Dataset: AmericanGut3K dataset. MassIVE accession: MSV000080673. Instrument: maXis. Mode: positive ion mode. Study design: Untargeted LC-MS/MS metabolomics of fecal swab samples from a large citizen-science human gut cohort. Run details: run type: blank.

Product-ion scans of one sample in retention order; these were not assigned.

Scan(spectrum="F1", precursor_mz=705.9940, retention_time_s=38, masses=[644.0118, 602.0267, 86.0977, 645.0145, 425.7556, 538.0110, 83.0625, 537.9349, 395.9810, 703.6514, 329.9636, 638.8354, 87.0564, 641.2119, 311.9445, 644.4799, 246.9133, 408.8124], heights=[1000, 166, 141, 116, 76, 63, 60, 58, 56, 51, 49, 49, 43, 43, 42, 40, 38, 38])

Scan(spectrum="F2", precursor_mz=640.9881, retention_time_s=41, masses=[373.9877, 559.2780, 325.8938, 461.7674, 586.7252, 457.9858, 487.9737, 584.0278, 296.8377, 528.1064, 245.9319, 510.8629, 592.9039, 595.8887, 558.3565, 639.0678], heights=[1000, 945, 838, 784, 784, 703, 703, 676, 649, 649, 568, 568, 568, 540, 487, 459])

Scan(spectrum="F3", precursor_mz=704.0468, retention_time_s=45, masses=[644.0095, 602.0190, 644.9980, 289.9473, 583.0146, 400.9830, 685.9758, 427.3503, 638.0018, 426.0248, 309.0055, 459.8212, 511.9338, 617.5846, 247.9296, 347.9051, 413.9831, 437.8484], heights=[1000, 240, 156, 117, 90, 83, 76, 73, 73, 66, 56, 56, 56, 56, 54, 49, 49, 49])

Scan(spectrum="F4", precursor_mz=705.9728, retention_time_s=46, masses=[644.0164, 645.0125, 602.0157, 645.0565, 651.6183, 652.6359, 478.9995, 290.9419, 576.0325, 644.5859, 387.8645, 531.2609, 630.0436, 357.2267, 371.9757, 489.0143, 584.9764, 685.3334], heights=[1000, 139, 118, 71, 61, 61, 57, 55, 55, 55, 53, 51, 49, 47, 45, 45, 45, 45])

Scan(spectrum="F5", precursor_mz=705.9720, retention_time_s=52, masses=[644.0125, 705.9753, 602.0342, 645.0160, 350.9820, 451.9567, 546.4603, 517.9942, 571.9493, 582.0415, 621.5245, 643.8892, 643.8339, 177.1639, 519.9932, 685.9775, 691.6738, 90.0917], heights=[1000, 380, 163, 110, 87, 85, 79, 76, 70, 70, 70, 70, 65, 62, 59, 56, 56, 54])

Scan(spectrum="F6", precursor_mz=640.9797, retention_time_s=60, masses=[585.5837, 435.9911, 602.0322, 594.1894, 565.6975, 235.9583, 400.9572, 603.0375, 507.7960, 620.2075, 353.8435, 456.9876, 606.3179, 634.2522, 338.8966], heights=[1000, 875, 875, 750, 625, 600, 600, 525, 500, 500, 475, 425, 425, 425, 400])

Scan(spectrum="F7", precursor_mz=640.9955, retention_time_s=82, masses=[131.9579, 426.9144, 509.9077, 602.0224, 266.1502, 500.0017, 298.9906, 623.0098, 430.8016, 539.0011, 568.8242, 369.8049, 434.7882], heights=[1000, 1000, 961, 961, 846, 846, 807, 807, 769, 692, 654, 615, 615])

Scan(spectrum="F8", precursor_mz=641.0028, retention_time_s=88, masses=[641.0107, 602.0162, 325.0223, 529.1028, 622.0330, 603.0016, 484.7440, 561.8026, 452.6840, 557.9775, 426.3590, 505.6935, 230.9730, 319.9963, 248.9036], heights=[1000, 422, 400, 389, 322, 300, 278, 278, 256, 256, 244, 244, 222, 222, 178])

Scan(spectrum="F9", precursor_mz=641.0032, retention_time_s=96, masses=[602.0244, 601.9963, 607.4971, 493.3031, 518.8611, 603.1519, 476.8739, 592.8552, 378.8546, 409.6789, 457.9915, 601.9063, 212.9131, 307.9572, 549.0280, 178.9714, 405.9162, 540.7800], heights=[1000, 763, 746, 627, 508, 508, 475, 424, 407, 407, 390, 356, 339, 339, 339, 322, 322, 288])

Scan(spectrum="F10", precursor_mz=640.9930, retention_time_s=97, masses=[602.0261, 435.3366, 243.9472, 464.7541, 273.0084, 555.9500, 340.2062, 506.2384, 411.9848, 245.9347, 379.9197, 339.2185, 621.6829, 576.7317, 492.1350, 615.0308], heights=[1000, 683, 508, 476, 461, 445, 429, 413, 397, 381, 365, 333, 333, 318, 270, 254])

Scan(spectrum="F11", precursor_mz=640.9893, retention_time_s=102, masses=[490.7580, 495.4130, 357.9122, 514.6647, 481.8758, 270.9141, 433.8460, 475.4503, 471.2385, 280.1895, 310.9255, 627.7938, 571.9935, 243.0916, 467.0289, 205.9636, 289.9460, 349.7625], heights=[1000, 822, 756, 756, 689, 645, 645, 622, 600, 578, 556, 533, 511, 489, 467, 444, 444, 444])

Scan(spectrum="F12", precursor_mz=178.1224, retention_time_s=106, masses=[178.1242, 119.0470, 158.9665, 146.9554, 160.9538, 155.9816, 172.9566], heights=[1000, 313, 92, 66, 66, 58, 58])

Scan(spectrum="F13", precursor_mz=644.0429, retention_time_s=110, masses=[640.9921, 379.8422, 228.9205, 342.1877, 602.0111, 641.5004, 597.2247, 504.0495, 560.8871, 475.6699, 545.7728, 522.0164, 597.9595], heights=[1000, 554, 536, 518, 446, 446, 375, 339, 339, 321, 321, 304, 304])

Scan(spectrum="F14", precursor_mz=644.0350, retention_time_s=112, masses=[641.0103, 602.0236, 373.9543, 641.5100, 540.0204, 582.0462, 378.7729, 396.7993, 129.9384, 211.1378, 533.3134, 369.9626, 497.9978, 496.8155, 585.2155, 516.8201, 528.3561, 617.9742], heights=[1000, 773, 480, 466, 413, 400, 373, 360, 333, 307, 307, 293, 293, 280, 280, 253, 253, 240])

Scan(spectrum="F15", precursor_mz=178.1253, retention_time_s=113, masses=[178.1230, 119.0483, 91.0528, 172.9688, 103.0460, 102.9700, 150.0196, 153.9563, 158.9601, 167.0266, 170.9588], heights=[1000, 245, 100, 69, 59, 51, 51, 51, 47, 39, 39])

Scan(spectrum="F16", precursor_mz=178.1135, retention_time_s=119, masses=[119.0489, 137.9494, 160.0814, 105.0675, 153.9578, 146.9534], heights=[1000, 529, 485, 353, 353, 279])

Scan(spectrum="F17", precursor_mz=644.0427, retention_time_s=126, masses=[641.0126, 284.9912, 243.9376, 602.0190, 269.9325, 373.9705, 511.0740, 642.1437, 484.7876, 445.8600, 641.5146, 131.8762, 267.9911, 332.9250, 582.3859, 642.0039, 232.9431, 314.9249], heights=[1000, 765, 588, 588, 569, 569, 569, 510, 471, 451, 451, 431, 431, 431, 412, 412, 392, 373])

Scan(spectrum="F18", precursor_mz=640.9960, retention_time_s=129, masses=[602.0171, 582.0201, 140.0662, 396.0057, 398.9768, 291.9410, 452.8464, 353.9893, 550.2747, 562.0032, 472.7745, 375.9588, 389.9281, 442.8113, 580.0637, 208.8895, 269.9367, 635.0898], heights=[1000, 500, 469, 438, 422, 406, 406, 391, 391, 391, 375, 359, 359, 359, 359, 328, 312, 297])

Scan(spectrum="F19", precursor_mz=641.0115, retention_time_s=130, masses=[367.1121, 602.0193, 514.2462, 394.7700, 603.0271, 405.9150, 526.1137, 622.0377, 457.7703, 377.1185, 432.1537, 361.1647, 543.0414, 353.9571, 317.7729, 367.1720, 524.6971, 434.1408], heights=[1000, 769, 692, 673, 654, 635, 635, 577, 539, 519, 500, 461, 423, 404, 385, 385, 385, 365])

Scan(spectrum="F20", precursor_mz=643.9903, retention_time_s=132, masses=[640.9976, 605.9449, 602.0082, 561.3525, 497.9786, 603.0103, 549.9742, 349.9736, 410.0012, 417.9260, 538.0174, 118.9727, 330.9330, 170.9001, 595.9568, 289.9501, 578.9927, 466.9912], heights=[1000, 280, 255, 229, 210, 197, 191, 178, 178, 178, 172, 159, 153, 140, 140, 134, 134, 127])

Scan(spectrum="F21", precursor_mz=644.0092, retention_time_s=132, masses=[644.0093, 641.0027, 373.9691, 602.0394, 455.9795, 603.0288, 585.0814, 219.0741, 563.0272, 262.9783, 268.8792, 603.9639, 552.6935, 193.0525, 426.9180, 453.9224, 543.9204, 410.4196], heights=[1000, 272, 121, 104, 94, 87, 77, 74, 74, 64, 62, 62, 57, 49, 49, 49, 49, 45])

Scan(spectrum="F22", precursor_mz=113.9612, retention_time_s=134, masses=[90.9479, 113.9631, 100.9410, 80.9964, 89.9518], heights=[1000, 660, 80, 77, 70])

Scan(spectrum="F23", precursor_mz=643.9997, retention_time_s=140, masses=[641.0114, 600.0310, 562.0474, 542.3214, 603.4323, 425.9585, 168.9756, 554.7703, 637.9805, 246.8691, 622.0384, 548.9345, 585.8585, 228.1346, 392.8229, 642.2359, 642.3229, 417.7847], heights=[1000, 420, 410, 400, 340, 290, 260, 260, 260, 250, 250, 240, 240, 230, 230, 230, 220, 210])

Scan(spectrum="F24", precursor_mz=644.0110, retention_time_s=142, masses=[644.0101, 641.5171, 602.0227, 640.9917, 593.7507, 559.2058, 490.0079, 519.0239, 539.0202, 565.8013, 626.9342, 186.9635, 581.9930, 215.0394, 599.0526, 486.0604, 581.5898, 176.9864], heights=[1000, 146, 103, 101, 66, 61, 51, 49, 49, 45, 45, 44, 44, 42, 42, 40, 40, 39])

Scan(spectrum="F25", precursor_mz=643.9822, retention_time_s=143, masses=[641.0045, 579.7988, 622.1204, 384.9380, 602.0189, 550.8217, 518.9634, 264.9242, 610.4405, 322.2182, 639.3194, 395.9602, 426.9446, 628.5054, 433.9920, 532.9709, 390.8359, 460.9111], heights=[1000, 715, 643, 590, 590, 518, 447, 429, 429, 393, 393, 375, 375, 375, 357, 357, 339, 339])

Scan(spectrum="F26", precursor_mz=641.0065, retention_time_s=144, masses=[602.0101, 641.0148, 490.4284, 621.1075, 559.5199, 404.4825, 452.1613, 488.7678, 357.9611, 607.7992, 414.7633, 562.8792, 245.8828, 553.2659, 437.9785, 405.3352, 639.0654, 268.9871], heights=[1000, 859, 667, 564, 513, 449, 410, 359, 346, 321, 308, 308, 295, 295, 282, 269, 256, 244])

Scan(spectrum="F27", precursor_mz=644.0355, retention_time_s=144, masses=[641.0095, 602.0179, 641.4934, 594.2778, 186.9571, 546.0400, 267.9363, 499.1631, 327.0007, 592.3295, 642.2968, 584.7285, 513.0043, 538.0045, 546.5415, 467.0349, 272.0512, 471.0684], heights=[1000, 399, 288, 221, 202, 202, 190, 190, 184, 184, 184, 178, 166, 166, 166, 153, 147, 147])

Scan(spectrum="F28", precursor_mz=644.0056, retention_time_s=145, masses=[644.0078, 641.0062, 641.5010, 602.0144, 177.0001, 383.4154, 581.1120, 502.7064, 544.8135, 288.9901, 641.5804, 168.0238, 474.9306, 313.9414, 638.9601, 596.0089, 411.8058, 475.3529], heights=[1000, 197, 89, 83, 78, 64, 60, 52, 46, 44, 44, 42, 42, 40, 40, 38, 36, 36])

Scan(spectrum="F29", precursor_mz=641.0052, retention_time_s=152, masses=[641.0055, 602.0299, 125.9889, 492.9023, 566.4169, 261.0587, 414.9592, 579.7858, 249.9612, 331.0535, 434.9270, 435.9887, 551.8518, 613.8086, 265.9522, 602.0807, 596.3091, 231.9120], heights=[1000, 532, 303, 303, 303, 293, 293, 284, 275, 275, 275, 266, 266, 257, 248, 248, 239, 220])

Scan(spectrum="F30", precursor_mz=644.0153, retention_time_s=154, masses=[644.0192, 323.3890, 622.0155, 342.9279, 274.9320, 551.4342, 582.0119, 603.0386, 245.9302, 294.9955, 528.9917, 640.9838, 524.6939, 578.4057, 483.2149, 544.9843, 639.9291, 149.9487], heights=[1000, 104, 102, 99, 96, 90, 88, 88, 82, 82, 79, 79, 76, 76, 73, 71, 68, 65])

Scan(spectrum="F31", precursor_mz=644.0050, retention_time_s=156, masses=[644.0136, 641.0027, 602.0243, 464.8667, 181.0927, 218.9629, 235.9655, 247.9365, 572.4774, 583.8553, 445.1390, 254.9202, 254.9853, 553.0555, 517.9933, 641.5153, 230.9828, 534.8961], heights=[1000, 250, 131, 73, 64, 64, 64, 64, 60, 57, 55, 53, 53, 53, 50, 50, 48, 48])

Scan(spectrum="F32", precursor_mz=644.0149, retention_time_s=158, masses=[644.0121, 641.5031, 641.0051, 416.8325, 602.0312, 432.9809, 448.9863, 461.5011, 358.8748, 615.2459, 535.6904, 557.9264, 245.9368, 536.8099, 207.9629, 498.9117, 451.4252, 602.0990], heights=[1000, 150, 128, 83, 81, 68, 60, 60, 58, 58, 56, 56, 51, 51, 47, 45, 43, 43])

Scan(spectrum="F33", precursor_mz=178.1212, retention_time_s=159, masses=[178.1231, 119.0484, 131.0025, 118.9225, 150.0143, 150.9482, 153.9350, 155.9643], heights=[1000, 224, 134, 96, 96, 73, 52, 49])

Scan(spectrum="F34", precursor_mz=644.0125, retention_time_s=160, masses=[644.0132, 641.0031, 374.9734, 503.0106, 627.4348, 633.4554, 602.0379, 560.9581, 351.1862, 497.7951, 494.2074, 518.0002, 158.0054, 641.2300, 85.1016, 594.8385, 622.0176, 637.9672], heights=[1000, 125, 89, 87, 77, 73, 67, 64, 60, 60, 56, 56, 54, 54, 52, 52, 52, 52])

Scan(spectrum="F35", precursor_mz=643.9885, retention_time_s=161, masses=[641.0120, 602.0162, 429.9136, 438.9448, 301.8746, 562.5088, 582.8264, 620.9480, 630.0234, 311.9513, 569.0155, 143.0289, 177.0836, 82.9421, 485.8372, 601.8398, 606.8738, 275.1156], heights=[1000, 844, 687, 609, 562, 531, 484, 484, 484, 453, 453, 422, 422, 391, 391, 391, 391, 375])

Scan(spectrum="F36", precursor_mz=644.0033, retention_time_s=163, masses=[644.0129, 641.0052, 542.0155, 564.1208, 602.0460, 462.0298, 233.1332, 229.0995, 221.0634, 538.9028, 576.4924, 356.8726, 521.0037, 565.0636, 521.7326, 548.7589, 451.7740, 620.9436], heights=[1000, 230, 116, 98, 95, 87, 85, 82, 79, 77, 77, 74, 74, 74, 71, 71, 69, 69])

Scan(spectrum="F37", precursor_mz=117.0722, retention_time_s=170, masses=[117.0716, 74.9327, 80.9434, 97.9627, 115.0559], heights=[1000, 765, 441, 427, 265])

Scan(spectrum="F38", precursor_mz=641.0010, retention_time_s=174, masses=[318.7580, 270.9447, 119.0374, 280.9129, 524.7598, 541.0168, 332.0094, 449.9333, 480.7979, 602.0131, 630.8760, 242.9549, 539.0916, 614.0542], heights=[1000, 954, 814, 698, 698, 698, 488, 442, 442, 419, 419, 395, 395, 372])

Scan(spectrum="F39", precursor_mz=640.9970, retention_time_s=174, masses=[571.2195, 541.3219, 555.1764, 432.0125, 602.0195, 622.0206, 360.8391, 472.8647, 253.0013, 274.9132, 245.9381, 326.9784, 238.9315, 599.9766, 639.0102, 517.9890, 115.9496, 351.9475], heights=[1000, 937, 708, 687, 687, 666, 646, 604, 583, 541, 521, 521, 500, 500, 479, 458, 438, 438])

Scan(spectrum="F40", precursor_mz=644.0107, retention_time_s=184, masses=[644.0091, 602.0082, 641.0145, 557.2127, 577.7377, 589.4070, 582.1002, 597.9184, 642.4468, 227.9898, 290.9271, 386.0294, 222.9478, 368.0994, 429.9856, 475.0359, 482.7577, 587.6047], heights=[1000, 136, 113, 75, 67, 65, 63, 63, 63, 56, 56, 56, 54, 52, 52, 52, 52, 52])

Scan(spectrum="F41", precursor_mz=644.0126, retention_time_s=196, masses=[644.0100, 602.0224, 377.8004, 333.9366, 569.1043, 377.1017, 557.4204, 318.9644, 525.9325, 565.4496, 641.3538, 183.0709, 569.4920, 164.9676, 370.8635, 312.2162, 334.1298, 595.4464], heights=[1000, 227, 164, 123, 110, 107, 104, 95, 95, 91, 88, 85, 76, 73, 69, 66, 66, 63])

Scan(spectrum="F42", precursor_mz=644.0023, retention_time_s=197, masses=[640.9977, 269.9496, 584.8774, 388.0095, 496.4270, 366.7576, 540.0791, 579.9346, 154.9307, 437.9883, 593.5307, 551.0956, 173.0930, 230.8641, 628.3639, 503.1123, 553.9938, 641.5126], heights=[1000, 265, 250, 242, 242, 227, 227, 227, 220, 212, 205, 197, 189, 189, 189, 182, 182, 182])

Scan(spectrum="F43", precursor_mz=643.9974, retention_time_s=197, masses=[641.0028, 641.3294, 449.2233, 496.9366, 501.0524, 502.9469, 298.9877, 488.8108, 247.9281, 583.9647, 632.3599, 276.9569, 396.9890, 619.8694, 341.2414, 580.9472, 581.0676, 599.9498], heights=[1000, 361, 269, 232, 232, 232, 222, 222, 213, 213, 213, 204, 204, 204, 194, 194, 194, 194])

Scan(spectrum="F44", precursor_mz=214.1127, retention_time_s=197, masses=[214.1102, 143.9960, 158.9250, 95.0852, 196.1234], heights=[1000, 482, 429, 393, 393])

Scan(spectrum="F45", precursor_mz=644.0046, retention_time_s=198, masses=[644.0082, 641.5125, 640.9931, 609.1025, 641.3398, 602.0256, 597.2727, 351.2661, 609.5347, 580.9461, 583.9614, 228.8262, 475.1910, 576.8849, 630.9907, 165.9409, 642.4924, 440.8278], heights=[1000, 227, 120, 110, 110, 107, 88, 86, 83, 80, 80, 78, 78, 75, 75, 72, 72, 70])

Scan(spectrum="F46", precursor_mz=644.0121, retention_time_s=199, masses=[644.0082, 640.9869, 561.0920, 426.2710, 305.1574, 204.8050, 463.0624, 620.9559, 386.8229, 434.7576, 189.9698, 641.5196, 237.0962, 125.9961, 469.0776, 582.9419, 564.1738, 211.0089], heights=[1000, 257, 127, 117, 104, 98, 98, 98, 94, 91, 88, 85, 81, 78, 75, 75, 72, 68])

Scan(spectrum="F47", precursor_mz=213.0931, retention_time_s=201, masses=[143.9943, 195.1244, 118.0686, 196.1273, 125.9869], heights=[1000, 805, 610, 561, 390])

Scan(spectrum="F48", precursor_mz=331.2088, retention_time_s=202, masses=[331.2094, 329.1876, 222.9192, 211.1185, 289.1021, 329.1407, 279.0644, 302.1542, 304.1839, 245.1042, 308.0312, 308.1771, 284.8888, 307.2082], heights=[1000, 102, 72, 58, 51, 51, 46, 40, 40, 35, 33, 32, 30, 30])

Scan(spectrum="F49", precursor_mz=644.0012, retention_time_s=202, masses=[631.5120, 237.0471, 633.8663, 522.1306, 342.1777, 371.9808, 395.9785, 210.8983, 603.0032, 404.0257, 423.0275, 428.8068, 481.2044, 407.3363, 341.1326, 430.9050, 213.0683, 247.0914], heights=[1000, 822, 755, 733, 689, 667, 667, 645, 645, 622, 622, 600, 578, 555, 533, 533, 511, 511])

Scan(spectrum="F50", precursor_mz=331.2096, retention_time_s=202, masses=[331.2088, 329.1938, 329.0510, 161.0241, 170.1690, 270.1176, 194.0879, 302.0438, 119.0869, 223.9118, 228.9456, 159.9656, 241.0174, 267.1432, 245.0617, 216.8924, 149.0557, 217.1195], heights=[1000, 119, 36, 34, 34, 33, 32, 32, 30, 30, 30, 29, 27, 24, 22, 21, 20, 20])

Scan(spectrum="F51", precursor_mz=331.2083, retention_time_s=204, masses=[331.2089, 329.1934, 266.9382, 223.1278, 188.9150, 174.0277, 258.8903, 255.9121, 282.0808, 137.0082, 290.9489, 260.1168, 155.1772, 259.8278, 306.0506, 279.0776], heights=[1000, 175, 70, 46, 43, 42, 42, 41, 41, 35, 35, 34, 31, 29, 29, 22])

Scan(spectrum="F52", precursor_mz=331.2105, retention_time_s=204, masses=[331.2081, 329.1949, 259.1650, 321.1176, 123.0102, 145.0632, 236.1046, 309.1282, 305.1405, 318.7078, 287.9992, 308.1619, 161.0998, 296.9958, 227.2070, 307.9142, 149.0605, 265.8307], heights=[1000, 137, 45, 41, 38, 38, 38, 37, 36, 36, 35, 34, 32, 32, 31, 31, 27, 27])

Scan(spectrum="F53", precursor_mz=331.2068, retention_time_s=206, masses=[331.2070, 329.1945, 173.0201, 176.0237, 315.0948, 156.9832, 221.0319, 309.2025, 171.0205, 214.9967, 233.2268, 153.0050, 196.9706, 227.1750, 262.9464, 306.1810, 288.9448], heights=[1000, 196, 65, 61, 59, 54, 54, 54, 52, 52, 52, 50, 50, 50, 50, 48, 41])

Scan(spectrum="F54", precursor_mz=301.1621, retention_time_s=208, masses=[301.1627, 83.0538, 235.9645, 160.9464, 283.1698, 263.0429, 141.0185, 276.9425, 111.1186, 287.9356, 210.9026, 196.9601, 187.1333, 283.0219, 166.9476, 275.1510, 193.1685, 197.0933], heights=[1000, 131, 122, 100, 97, 93, 90, 87, 84, 84, 81, 78, 75, 75, 72, 72, 62, 53])

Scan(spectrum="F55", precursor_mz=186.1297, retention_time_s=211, masses=[163.1162, 127.0921, 181.1225, 163.9356, 145.0990, 134.9822, 85.1038, 145.0524, 167.1091, 107.9479, 146.9585, 74.9517, 182.1339, 84.9591, 113.9616, 143.9573, 125.0650, 162.1031], heights=[1000, 421, 302, 215, 193, 141, 125, 113, 113, 109, 106, 96, 96, 93, 93, 93, 87, 87])

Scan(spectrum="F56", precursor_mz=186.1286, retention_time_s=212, masses=[163.1162, 181.1248, 127.0917, 186.1295, 145.0828, 149.0220, 164.1115, 128.9492, 142.0257, 117.9874, 145.1027, 127.9919, 181.0102, 119.9772, 169.1175, 99.0644, 141.9602, 122.0716], heights=[1000, 425, 228, 205, 92, 87, 87, 78, 76, 71, 69, 64, 60, 57, 57, 55, 55, 53])

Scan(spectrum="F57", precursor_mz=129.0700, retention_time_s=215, masses=[129.0697, 128.0652, 128.1055], heights=[1000, 395, 55])

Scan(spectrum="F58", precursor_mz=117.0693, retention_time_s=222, masses=[117.0691, 74.9388], heights=[1000, 387])

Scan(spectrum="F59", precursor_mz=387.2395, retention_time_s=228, masses=[387.2351, 185.9687, 279.0841, 169.0240, 243.9245, 157.0821, 163.0785, 179.0213, 302.0266, 367.2059, 307.0194, 214.9997, 117.0896, 371.2299, 218.9008, 245.0219, 264.8864, 169.1017], heights=[1000, 308, 260, 216, 216, 195, 195, 162, 162, 157, 141, 135, 124, 119, 114, 114, 114, 103])

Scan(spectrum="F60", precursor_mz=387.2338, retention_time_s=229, masses=[387.2390, 178.0778, 372.3263, 324.8367, 209.0817, 365.4417, 376.0068, 292.0131, 205.0799, 82.0730, 215.0323, 282.9809, 258.9782, 302.9769, 367.2017, 155.0185, 335.0156, 223.1255], heights=[1000, 290, 263, 230, 217, 217, 211, 197, 191, 184, 178, 178, 164, 151, 145, 138, 138, 132])

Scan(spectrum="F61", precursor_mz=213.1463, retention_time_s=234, masses=[213.1443, 195.1237, 157.0222, 137.0961, 190.9292, 125.0618, 168.1124, 161.1324, 162.0068, 184.9309], heights=[1000, 205, 139, 112, 112, 89, 86, 79, 76, 66])

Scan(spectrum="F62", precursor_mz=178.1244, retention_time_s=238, masses=[178.1230, 91.0552, 119.0475, 142.9664, 131.0035, 173.9836, 97.1007], heights=[1000, 227, 121, 57, 54, 49, 46])

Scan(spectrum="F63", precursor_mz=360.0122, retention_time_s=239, masses=[338.2694, 349.0135, 200.1431, 191.1077, 272.1519, 335.0243, 352.9992, 342.1974, 79.0561, 119.0852, 143.0538, 257.0955, 125.0940, 339.2255, 117.0664, 313.1987, 165.0685, 330.1434], heights=[1000, 944, 916, 833, 833, 833, 806, 778, 750, 694, 694, 639, 611, 611, 583, 555, 527, 500])

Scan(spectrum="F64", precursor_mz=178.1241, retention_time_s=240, masses=[178.1228, 136.9327, 149.0435, 131.0006, 119.0513, 166.0885, 91.0545, 144.0725, 88.0737, 166.9865, 154.9417], heights=[1000, 153, 136, 123, 114, 114, 94, 91, 88, 81, 78])

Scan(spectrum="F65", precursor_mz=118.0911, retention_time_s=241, masses=[91.0572, 85.9445], heights=[1000, 393])

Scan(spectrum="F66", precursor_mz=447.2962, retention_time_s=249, masses=[447.2919, 445.2560, 117.0690, 271.0003, 285.1274, 349.3983, 235.9989, 146.9744, 169.0478, 257.0269, 275.8990, 384.3831, 392.2399, 445.7063, 258.8157, 379.4286, 422.9873, 197.0595], heights=[1000, 102, 94, 92, 89, 77, 74, 67, 67, 67, 67, 67, 67, 64, 59, 59, 59, 54])

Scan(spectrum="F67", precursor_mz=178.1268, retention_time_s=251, masses=[91.0547, 119.0478, 142.0740, 125.9675, 118.9232, 159.0798, 138.9693, 131.0059], heights=[1000, 1000, 857, 679, 482, 375, 357, 304])

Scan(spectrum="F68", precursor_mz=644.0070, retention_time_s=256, masses=[644.0138, 515.9247, 177.1116, 619.9653, 255.1579, 362.8943, 499.3502, 595.5306, 641.1502, 169.0207, 477.0138, 558.9382, 247.0835, 588.9281, 117.9959, 303.2719, 594.9738, 493.0388], heights=[1000, 173, 115, 108, 102, 98, 98, 98, 98, 95, 95, 95, 92, 92, 85, 85, 85, 78])

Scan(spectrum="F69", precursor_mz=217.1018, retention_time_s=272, masses=[217.1034, 189.0105, 157.8980, 206.0280, 113.9637, 192.9594, 174.9579, 184.8765, 133.9245], heights=[1000, 94, 91, 88, 70, 70, 67, 61, 50])

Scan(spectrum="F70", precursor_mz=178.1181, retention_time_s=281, masses=[119.0510, 172.9505, 167.0269, 91.0545], heights=[1000, 491, 390, 271])

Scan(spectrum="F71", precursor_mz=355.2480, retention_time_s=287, masses=[164.0199, 335.0619, 115.0755, 172.0815, 336.2055, 339.1906, 101.0029, 299.1111, 185.0176, 353.1624, 333.0183, 333.8598, 153.1046, 309.0775, 332.3186, 339.2290, 289.9511, 293.1400], heights=[1000, 1000, 869, 790, 790, 763, 737, 737, 711, 711, 684, 658, 632, 632, 632, 632, 579, 579])

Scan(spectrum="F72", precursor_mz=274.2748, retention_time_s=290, masses=[274.2760, 242.0859, 129.0636, 106.0843, 168.9917], heights=[1000, 132, 86, 68, 68])

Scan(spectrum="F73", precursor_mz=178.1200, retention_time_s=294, masses=[178.1220, 119.0490, 91.0533, 161.9873, 135.9485, 138.9334, 121.1047, 117.9969], heights=[1000, 230, 107, 80, 60, 45, 43, 38])

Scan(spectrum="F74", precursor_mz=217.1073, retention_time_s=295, masses=[217.1040, 115.0513, 198.0679, 109.0634], heights=[1000, 66, 66, 57])
